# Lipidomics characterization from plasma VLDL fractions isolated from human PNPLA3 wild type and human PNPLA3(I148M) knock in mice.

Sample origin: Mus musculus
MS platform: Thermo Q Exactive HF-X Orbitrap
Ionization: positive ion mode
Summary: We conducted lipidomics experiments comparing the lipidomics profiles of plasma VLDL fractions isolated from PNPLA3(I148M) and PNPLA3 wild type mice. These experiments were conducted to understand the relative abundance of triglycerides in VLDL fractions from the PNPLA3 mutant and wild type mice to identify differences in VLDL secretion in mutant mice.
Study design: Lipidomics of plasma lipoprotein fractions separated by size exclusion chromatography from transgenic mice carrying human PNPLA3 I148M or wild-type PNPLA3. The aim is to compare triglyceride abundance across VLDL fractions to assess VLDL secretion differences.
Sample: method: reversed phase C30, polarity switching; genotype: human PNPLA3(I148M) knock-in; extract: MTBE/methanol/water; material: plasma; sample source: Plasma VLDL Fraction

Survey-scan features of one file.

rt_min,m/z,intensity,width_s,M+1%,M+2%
0.05,685.6244,2.3e5,6,-,-
0.05,256.0866,2.0e5,4,-,-
0.05,223.9885,1.7e5,4,-,-
0.05,415.3035,1.5e5,5,-,-
0.05,399.3086,1.5e5,4,-,-
0.05,201.0083,1.5e5,5,-,-
0.05,487.3612,1.4e5,4,-,-
0.05,286.0246,1.3e5,4,-,-
0.47,201.0083,2.2e5,4,-,-
0.47,256.0866,2.2e5,4,-,-
0.86,256.0867,2.9e5,9,-,-
0.86,223.9884,2.1e5,4,-,-
0.86,286.0246,1.9e5,5,-,-
0.86,243.0194,1.1e5,10,-,-
0.93,201.0083,2.3e5,4,-,-
0.93,701.6192,1.9e5,5,-,-
0.99,296.0456,2.0e5,6,-,-
0.99,372.7380,1.7e5,4,-,-
0.99,432.6938,1.6e5,4,-,-
1.00,313.9961,3.6e5,6,-,-
1.00,371.2768,3.5e5,12,22,-
1.00,443.3344,3.4e5,9,25,-
1.00,399.3082,2.9e5,9,-,-
1.00,272.9696,2.4e5,4,-,-
1.00,415.3031,2.2e5,11,-,-
1.00,255.2191,2.2e5,6,-,-
1.00,487.3607,2.0e5,9,35,-
1.00,429.3188,1.8e5,12,-,-
1.00,314.7792,1.6e5,4,-,-
1.00,206.8940,1.5e5,5,-,-
1.00,241.0835,1.5e5,6,-,-
1.00,256.8207,1.5e5,4,-,-
1.00,275.1100,1.4e5,15,-,-
1.00,430.6967,1.4e5,4,-,-
1.00,349.1834,1.4e5,8,-,-
1.00,413.3237,1.2e5,8,-,-
1.00,490.6526,1.2e5,4,-,-
1.00,312.7821,1.1e5,4,-,-
1.00,619.4397,1.0e5,7,-,-
1.00,316.7765,1.0e5,4,-,-
